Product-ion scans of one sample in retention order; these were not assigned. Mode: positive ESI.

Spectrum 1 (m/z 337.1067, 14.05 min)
80.947 (886) 82.946 (554) 86.107 (1218)
97.103 (1439) 212.086 (812) 269.003 (922)
275.950 (849) 296.348 (517) 319.297 (738)
335.149 (554) 337.104 (10000)

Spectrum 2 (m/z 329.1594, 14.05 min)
91.054 (759) 101.069 (693) 135.001 (660)
158.961 (3301) 207.104 (759) 217.888 (594)
237.149 (990) 238.106 (858) 240.878 (1056)
253.895 (495) 261.891 (858) 265.887 (660)
283.156 (726) 284.912 (462) 286.313 (462)
287.318 (528) 304.917 (627) 326.999 (594)
327.142 (528) 327.177 (726) 327.203 (759)
329.160 (10000)

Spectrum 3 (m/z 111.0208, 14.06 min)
82.981 (3000) 87.990 (8000) 88.008 (10000)
97.009 (3000) 100.015 (6000) 106.014 (3751)
109.020 (8249)

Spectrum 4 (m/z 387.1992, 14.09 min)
90.977 (562) 119.086 (351) 133.972 (421)
146.146 (403) 149.019 (456) 159.137 (509)
190.899 (597) 205.107 (491) 239.244 (579)
257.113 (368) 261.089 (403) 304.322 (403)
325.062 (579) 341.195 (930) 342.196 (421)
368.207 (351) 373.244 (351) 385.154 (403)
385.202 (544) 385.262 (4158) 385.292 (2842)
387.199 (10000)

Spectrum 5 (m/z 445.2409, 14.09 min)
140.042 (418) 140.978 (313) 151.016 (343)
172.983 (328) 181.028 (254) 193.004 (328)
218.191 (298) 219.174 (298) 231.033 (313)
278.967 (343) 310.131 (313) 311.043 (403)
341.198 (284) 389.719 (328) 397.262 (552)
399.230 (1224) 400.230 (717) 426.084 (388)
437.363 (254) 443.298 (478) 443.345 (1582)
445.242 (10000)

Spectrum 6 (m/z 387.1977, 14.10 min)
80.949 (531) 104.016 (620) 115.966 (398)
135.065 (531) 224.856 (509) 265.237 (420)
320.825 (354) 341.191 (2257) 343.322 (266)
351.289 (443) 384.206 (575) 385.190 (775)
385.258 (5552) 387.199 (10000)

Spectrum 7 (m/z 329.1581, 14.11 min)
90.978 (1627) 160.967 (710) 208.911 (651)
230.889 (592) 235.895 (592) 236.891 (858)
245.888 (533) 261.132 (977) 263.896 (740)
280.917 (947) 281.909 (1656) 283.158 (1036)
286.278 (533) 286.909 (503) 287.000 (562)
291.165 (858) 304.917 (799) 319.947 (325)
327.036 (592) 327.251 (592) 329.162 (10000)

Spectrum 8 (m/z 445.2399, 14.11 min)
82.945 (377) 88.997 (443) 139.988 (262)
167.050 (311) 200.937 (475) 282.814 (475)
297.339 (557) 309.134 (377) 341.204 (475)
353.236 (344) 361.134 (295) 378.946 (311)
382.976 (344) 387.316 (410) 399.228 (607)
401.246 (443) 408.986 (328) 420.982 (590)
443.154 (295) 443.293 (1147) 443.337 (262)
445.242 (10000)

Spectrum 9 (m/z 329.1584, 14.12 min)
90.976 (1582) 99.114 (538) 116.975 (1044)
158.967 (2405) 230.897 (823) 240.883 (791)
261.114 (728) 263.893 (728) 264.904 (506)
267.050 (538) 281.902 (633) 283.156 (506)
284.149 (601) 286.310 (665) 286.910 (696)
286.989 (728) 327.095 (791) 327.144 (696)
327.222 (1140) 329.160 (10000)

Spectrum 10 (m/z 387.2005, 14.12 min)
180.992 (353) 185.043 (403) 216.931 (387)
217.056 (403) 229.118 (336) 233.176 (336)
252.978 (319) 259.016 (454) 284.136 (303)
339.895 (286) 340.253 (353) 341.197 (1160)
344.800 (219) 348.816 (504) 355.171 (555)
384.753 (370) 385.261 (2471) 385.286 (1899)
387.202 (10000)

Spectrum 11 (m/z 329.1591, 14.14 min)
90.977 (3074) 127.111 (709) 135.000 (608)
164.924 (676) 205.882 (507) 245.881 (676)
251.159 (980) 253.186 (777) 258.892 (608)
275.167 (709) 280.905 (709) 281.896 (1351)
283.139 (608) 284.133 (540) 286.987 (540)
305.010 (946) 308.300 (676) 310.312 (811)
327.185 (1317) 327.224 (743) 329.160 (10000)

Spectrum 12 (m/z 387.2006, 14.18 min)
81.070 (585) 82.947 (464) 179.011 (341)
199.070 (659) 200.968 (829) 216.919 (1024)
251.016 (488) 270.977 (659) 273.163 (585)
283.146 (561) 318.975 (415) 341.202 (2146)
345.168 (512) 351.250 (464) 383.370 (268)
385.169 (951) 385.252 (3684) 385.283 (3293)
387.200 (10000)

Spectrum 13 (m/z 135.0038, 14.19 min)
123.966 (1630) 135.005 (10000)

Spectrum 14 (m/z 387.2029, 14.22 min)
82.943 (302) 83.086 (413) 132.990 (365)
135.002 (397) 141.951 (349) 148.083 (238)
148.986 (333) 151.009 (222) 218.914 (254)
218.971 (317) 222.930 (381) 264.117 (397)
283.145 (365) 304.978 (428) 328.118 (206)
332.061 (349) 341.196 (1365) 342.197 (317)
343.202 (286) 353.125 (492) 385.261 (4539)
387.199 (10000)

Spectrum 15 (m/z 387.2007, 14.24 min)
90.974 (333) 165.884 (417) 179.882 (267)
216.919 (433) 218.916 (333) 240.249 (333)
266.846 (267) 270.986 (500) 302.795 (417)
304.836 (217) 316.995 (550) 322.979 (333)
326.000 (300) 326.222 (333) 333.869 (517)
341.172 (567) 341.200 (800) 342.178 (350)
385.185 (367) 385.264 (2517) 387.203 (10000)

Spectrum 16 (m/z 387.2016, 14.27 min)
80.949 (400) 126.031 (820) 135.001 (500)
167.089 (400) 168.075 (400) 181.055 (420)
184.885 (320) 195.067 (360) 216.923 (280)
225.050 (440) 253.111 (380) 283.155 (360)
302.864 (340) 317.882 (320) 325.006 (380)
341.190 (1240) 360.679 (400) 363.393 (300)
364.993 (380) 385.219 (720) 385.260 (6118)
387.202 (10000)

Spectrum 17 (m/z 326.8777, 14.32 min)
90.976 (8276) 158.965 (10000) 190.903 (1494)
190.975 (1379) 202.872 (1149) 219.923 (1379)
238.809 (1149) 243.887 (1897) 253.905 (1207)
256.889 (1092) 260.947 (1149) 279.905 (3965)
280.918 (1437) 281.901 (1781) 283.151 (1265)
283.327 (1666) 284.913 (1437) 284.968 (1092)
286.315 (1609) 287.315 (1609) 302.828 (1494)
304.989 (1265)

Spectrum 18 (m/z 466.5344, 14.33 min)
107.965 (195) 147.004 (180) 148.942 (202)
186.226 (209) 214.219 (245) 239.150 (216)
243.245 (151) 266.077 (173) 275.010 (137)
296.864 (238) 298.306 (137) 413.331 (159)
418.288 (180) 421.350 (360) 422.936 (195)
425.011 (159) 426.969 (130) 446.990 (144)
448.508 (238) 464.427 (252) 464.522 (288)
466.537 (10000)

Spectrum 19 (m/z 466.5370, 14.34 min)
89.060 (163) 135.005 (119) 154.994 (141)
158.960 (130) 166.987 (108) 177.117 (125)
222.026 (249) 234.026 (168) 239.148 (287)
240.275 (141) 242.286 (141) 255.899 (114)
260.949 (125) 270.975 (141) 284.303 (125)
288.189 (141) 325.272 (135) 373.216 (222)
402.275 (108) 448.806 (157) 464.069 (130)
466.535 (10000)

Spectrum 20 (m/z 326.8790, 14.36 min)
90.977 (7598) 91.053 (1493) 134.985 (1428)
135.005 (3376) 158.969 (8701) 215.891 (1884)
220.870 (1364) 233.884 (1299) 233.904 (1364)
243.885 (1299) 258.891 (2402) 261.893 (4351)
263.892 (4351) 279.910 (10000) 281.890 (1493)
281.991 (1688) 283.155 (2338) 284.920 (2598)
286.911 (1884) 302.934 (1364) 310.745 (2467)
325.297 (1493)

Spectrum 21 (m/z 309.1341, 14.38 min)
97.070 (1250) 140.907 (883) 240.906 (698)
252.890 (772) 262.059 (625) 268.301 (1838)
272.145 (735) 307.107 (735) 307.188 (845)
307.271 (992) 309.134 (10000)

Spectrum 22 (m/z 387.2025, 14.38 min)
80.946 (434) 90.977 (359) 98.957 (359)
158.961 (660) 168.074 (321) 184.888 (698)
216.919 (340) 217.927 (359) 219.973 (378)
228.074 (396) 311.160 (378) 341.197 (1377)
343.091 (359) 345.146 (547) 349.230 (472)
351.218 (604) 353.776 (547) 369.267 (415)
385.157 (566) 385.216 (396) 385.259 (4622)
387.201 (10000)

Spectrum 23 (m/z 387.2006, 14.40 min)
90.979 (692) 109.101 (514) 123.113 (415)
158.965 (533) 170.970 (553) 181.059 (454)
207.062 (356) 218.915 (237) 302.114 (277)
339.347 (514) 340.350 (474) 341.193 (712)
342.195 (375) 355.007 (395) 364.770 (277)
384.456 (237) 385.105 (375) 385.178 (514)
385.261 (2510) 385.285 (2114) 385.417 (277)
387.198 (10000)

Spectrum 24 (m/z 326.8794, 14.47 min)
90.975 (10000) 116.968 (2827) 135.011 (3479)
158.968 (6738) 168.136 (3586) 220.868 (3262)
221.903 (4348) 228.900 (4456) 233.896 (2610)
235.902 (2717) 246.857 (3152) 256.892 (4348)
261.895 (4131) 262.896 (2610) 263.891 (3586)
279.905 (4783) 283.158 (3152) 284.282 (7173)
284.918 (3479) 291.120 (3044) 325.031 (3914)
325.333 (2935)

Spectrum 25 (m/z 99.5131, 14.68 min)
74.937 (378) 88.004 (2632) 97.010 (10000)
98.008 (2281)

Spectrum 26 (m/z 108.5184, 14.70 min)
76.931 (442) 76.999 (548) 82.012 (424)
86.008 (1113) 87.005 (10000) 88.007 (1943)
88.952 (442) 95.010 (371) 95.937 (406)
96.010 (3604) 97.011 (2773) 98.014 (6167)
99.011 (1078) 100.017 (424) 105.013 (795)
106.015 (1678)

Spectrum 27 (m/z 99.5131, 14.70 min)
87.005 (645) 88.005 (2917) 88.082 (301)
89.000 (275) 92.009 (327) 92.948 (258)
96.009 (267) 97.010 (10000) 98.009 (2883)

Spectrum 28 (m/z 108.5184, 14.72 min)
78.000 (2092) 85.006 (490) 86.006 (914)
86.894 (397) 86.976 (464) 87.005 (10000)
87.056 (437) 88.006 (1483) 90.940 (358)
95.011 (1126) 96.011 (8501) 97.004 (596)
98.015 (5854) 99.009 (688) 99.945 (543)
101.003 (477) 101.026 (503) 106.009 (742)

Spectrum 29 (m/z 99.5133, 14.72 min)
74.937 (859) 78.001 (464) 87.006 (6343)
88.004 (1105) 89.005 (750) 90.001 (409)
90.948 (900) 92.947 (437) 96.009 (5239)
97.011 (10000) 98.007 (1692)

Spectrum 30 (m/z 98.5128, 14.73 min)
77.998 (269) 79.998 (308) 85.994 (346)
87.005 (7988) 88.006 (1750) 88.025 (423)
90.028 (308) 90.947 (490) 92.948 (260)
95.009 (577) 96.010 (10000) 97.011 (3875)

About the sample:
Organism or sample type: Mus musculus
Instrument: maXis
Material: fetal brain
Treatment: poly I:C, Streptococcus
Study: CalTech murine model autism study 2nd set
